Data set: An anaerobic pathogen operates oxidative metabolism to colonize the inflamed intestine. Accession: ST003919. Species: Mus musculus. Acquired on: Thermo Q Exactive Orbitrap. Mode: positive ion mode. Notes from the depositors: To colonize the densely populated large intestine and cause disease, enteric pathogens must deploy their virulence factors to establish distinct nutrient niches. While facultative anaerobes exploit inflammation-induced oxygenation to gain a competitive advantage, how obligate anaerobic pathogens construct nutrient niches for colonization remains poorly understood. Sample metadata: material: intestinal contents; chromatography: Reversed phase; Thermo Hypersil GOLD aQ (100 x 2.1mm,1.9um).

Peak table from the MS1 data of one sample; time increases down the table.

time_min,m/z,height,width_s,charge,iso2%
4.66,346.197,1.3e6,3,1,8
4.67,467.250,8.0e5,3,1,-
4.69,223.108,4.4e6,3,1,-
4.70,229.671,1.4e6,3,2,-
4.70,458.334,9.3e5,3,1,-
4.71,243.674,8.8e5,3,2,-
4.71,248.092,2.6e6,3,1,-
4.71,225.123,1.3e6,3,1,-
4.71,325.151,9.1e5,3,1,-
4.73,146.118,9.3e5,3,1,-
4.73,348.177,9.3e5,4,1,-
4.74,190.050,1.0e6,1,-,-
4.74,274.176,1.2e6,3,1,-
4.75,263.103,9.4e5,4,1,-
4.76,378.206,3.8e6,2,1,5
4.77,437.240,3.6e6,2,1,3
4.78,288.192,2.4e6,3,1,-
4.78,204.136,1.1e6,3,2,-
4.79,314.195,8.6e5,4,2,-
4.80,118.086,1.9e6,10,-,-
4.81,511.253,8.4e5,3,2,-
4.82,254.160,1.0e6,3,1,-
4.82,362.156,3.9e6,4,1,2
4.83,237.123,2.7e6,2,1,-
4.84,332.182,1.4e6,4,1,-
4.85,267.134,1.1e6,3,1,-
4.87,263.143,1.6e6,3,1,4
4.87,114.091,8.4e5,1,-,-
4.89,114.091,2.8e6,1,-,-
4.90,114.091,8.7e6,1,-,-
4.90,229.155,3.1e6,11,-,-
4.90,312.671,9.7e5,2,2,-
4.90,192.069,1.2e6,4,1,6
4.90,240.123,9.0e5,3,1,-
4.91,281.113,1.9e6,3,1,-
4.91,305.171,1.8e6,6,1,-
4.92,118.086,1.7e6,1,-,-
4.94,245.048,2.3e6,3,1,5
4.94,183.065,1.3e6,2,1,-
4.94,493.281,1.0e6,3,1,-
4.95,165.055,1.1e6,2,1,-
4.96,248.092,2.4e6,4,1,-
4.96,183.065,1.2e6,2,-,-
4.97,332.182,9.5e5,3,1,5
4.98,384.177,3.2e6,3,1,2
4.98,274.176,8.0e5,3,1,-
4.99,295.165,1.5e6,3,1,9
4.99,296.161,8.3e5,3,1,-
5.00,336.228,8.9e5,3,1,-
5.02,245.161,9.0e5,3,1,-
5.03,295.129,2.0e6,3,1,-
5.03,118.086,1.8e6,7,-,-
5.03,295.140,1.5e6,3,1,19
5.03,526.251,8.5e5,3,1,-
5.05,281.113,9.0e5,3,1,-
5.05,402.706,8.0e5,2,2,-
5.06,118.086,1.7e6,3,-,-
5.06,467.251,9.8e5,3,1,-
5.08,405.193,9.8e5,2,2,-
5.09,190.050,2.2e6,2,1,-
5.09,300.192,7.9e5,4,1,-
5.10,314.208,1.5e6,4,1,-
5.10,190.050,2.1e6,2,-,-
5.10,483.245,9.7e5,3,1,-
5.12,356.709,2.9e6,3,2,-
5.13,301.151,2.3e6,3,1,-
5.13,118.086,1.8e6,4,-,-
5.13,425.192,1.4e6,4,1,-
5.13,362.207,1.2e6,2,1,-
5.13,288.192,1.0e6,2,1,-
5.13,268.118,9.2e5,3,1,-
5.15,344.145,1.6e6,4,1,-
5.16,234.134,1.2e6,3,1,-
5.17,261.145,1.2e6,3,1,-
5.18,373.245,8.8e5,3,1,-
5.19,336.228,1.9e6,3,1,-
5.20,473.272,8.1e5,3,1,-
5.20,346.530,1.2e6,3,3,-
5.20,207.102,4.5e6,3,1,-
5.20,332.182,1.3e6,3,1,-
5.20,265.105,9.2e5,3,1,-
5.20,519.291,8.0e5,2,2,-
5.21,85.085,1.2e6,19,-,-
5.23,210.113,1.5e6,3,1,-
5.25,231.171,7.2e6,3,1,-
5.25,118.086,1.8e6,5,-,-
5.25,421.229,8.7e5,3,1,-
5.26,155.154,2.3e6,4,1,-
5.27,305.171,9.4e5,3,1,-
5.27,624.215,1.4e6,3,1,7
5.27,467.250,1.2e6,3,1,-
5.28,453.235,6.1e6,3,1,3
5.29,281.150,3.5e6,3,1,-
5.29,362.156,1.1e6,3,1,-
5.29,546.772,9.6e5,2,2,-
5.30,263.143,1.0e6,3,1,6
5.31,513.308,2.0e6,3,1,5
5.33,337.162,1.7e6,3,1,-
5.33,245.161,1.3e6,3,1,-
5.35,295.165,2.3e6,3,1,-
5.35,509.775,1.8e6,3,2,-
5.35,473.254,1.2e6,2,2,-
5.36,225.124,8.1e5,3,1,-
5.36,319.151,2.3e6,3,1,4
5.41,362.156,2.6e6,4,1,5
5.42,236.678,9.7e5,3,2,-
5.42,307.187,8.9e5,3,2,-
5.43,263.139,4.8e6,3,1,-
5.43,382.245,1.5e6,3,1,-
5.43,346.197,9.0e5,3,1,-
5.44,647.318,1.5e6,2,2,-
5.45,287.682,1.1e6,2,2,-
5.46,373.245,1.3e6,3,1,-
5.46,300.202,8.5e5,3,1,-
5.47,307.697,6.7e6,3,2,-
5.47,614.388,3.0e6,3,1,6
5.48,351.228,9.5e5,3,1,-
5.49,118.086,1.7e6,2,-,-
5.49,344.182,1.1e6,4,1,-
5.49,349.151,1.8e6,3,1,-
5.50,344.206,2.3e6,2,2,-
5.50,687.404,1.2e6,2,1,6
5.50,337.162,9.3e5,3,1,16
5.52,301.151,1.3e6,3,1,-
5.52,293.700,1.1e6,3,2,-
5.52,435.129,9.2e5,4,1,-
5.54,321.176,1.5e6,3,2,-
5.55,208.061,1.8e6,3,1,-
5.55,210.113,1.6e6,3,1,-
5.56,118.086,1.7e6,2,-,-
5.56,506.282,1.6e6,2,1,4
5.57,396.140,1.9e6,3,1,-
5.57,284.166,8.0e5,2,2,-
5.58,118.086,1.6e6,1,-,-
5.58,265.155,4.5e6,3,1,-
5.58,488.728,8.6e5,3,2,-
5.62,118.086,1.8e6,1,-,-
5.64,285.108,2.1e6,3,1,-
5.64,162.055,1.3e6,1,-,-
5.64,180.102,1.1e6,2,1,-
5.64,197.129,9.6e5,1,-,-
5.65,118.086,1.7e6,2,-,-
5.65,190.050,1.0e6,1,-,-
5.65,365.138,1.0e6,3,1,5
5.65,302.503,8.0e5,2,3,-
5.65,230.043,5.2e6,1,-,-
5.66,323.710,1.6e6,2,2,-
5.66,180.102,1.1e6,2,1,-
5.66,532.262,7.9e5,3,2,-
5.66,536.293,3.3e6,3,2,-
5.66,646.414,1.6e6,2,1,-
5.67,241.118,1.5e6,3,1,-
5.67,197.129,1.4e6,2,1,-
5.67,439.255,1.4e6,2,1,-
5.68,246.016,1.1e6,4,1,-
5.68,190.050,7.3e6,2,1,-
5.68,295.129,1.8e6,3,1,-
5.70,263.142,2.2e6,3,1,-
5.70,253.118,1.4e6,4,1,-
5.70,118.086,2.1e6,4,-,-
5.70,359.229,9.7e5,2,-,-
5.71,472.350,8.7e5,2,1,-
5.72,85.085,1.2e6,9,-,-
5.72,203.032,9.9e5,1,-,-
5.72,236.678,9.7e5,3,2,-
5.72,198.076,1.7e6,1,-,-
5.73,572.310,4.1e6,2,2,-
5.73,181.050,3.8e6,2,1,-
5.73,203.032,2.1e6,2,1,-
5.73,316.223,1.4e6,2,1,-
5.73,457.182,1.4e6,4,1,-
5.74,130.159,4.1e6,3,1,-
5.74,198.076,2.2e6,2,1,-
5.74,118.086,2.0e6,2,-,-
5.74,502.293,1.6e6,2,2,-
5.74,335.198,8.4e5,2,3,-
5.79,233.092,1.3e6,3,1,-
5.80,449.890,1.2e6,2,3,-
5.83,247.108,2.6e6,4,1,-
5.85,118.086,1.7e6,5,-,-
5.85,279.145,8.9e5,3,1,-
5.88,275.653,1.1e6,2,2,-
5.90,341.698,1.0e6,3,2,-
5.90,354.700,8.2e5,2,2,-
5.90,448.219,2.2e6,3,1,-
5.91,118.086,1.6e6,2,-,-
5.95,258.097,9.7e5,3,1,-
5.95,316.223,1.5e6,3,1,-
5.96,118.086,1.6e6,3,-,-
5.98,467.250,1.4e6,3,1,-
5.98,504.735,1.3e6,8,2,-
6.00,386.171,9.1e5,3,1,-
6.01,295.165,1.9e6,3,1,-
6.01,345.213,8.0e5,3,1,-
6.02,215.082,2.6e6,5,1,-
6.03,360.213,1.1e6,3,1,-
6.03,570.325,8.8e5,3,1,-
6.04,441.240,1.2e6,2,2,-
6.05,398.240,1.3e6,3,2,-
6.05,618.798,2.0e6,2,2,-
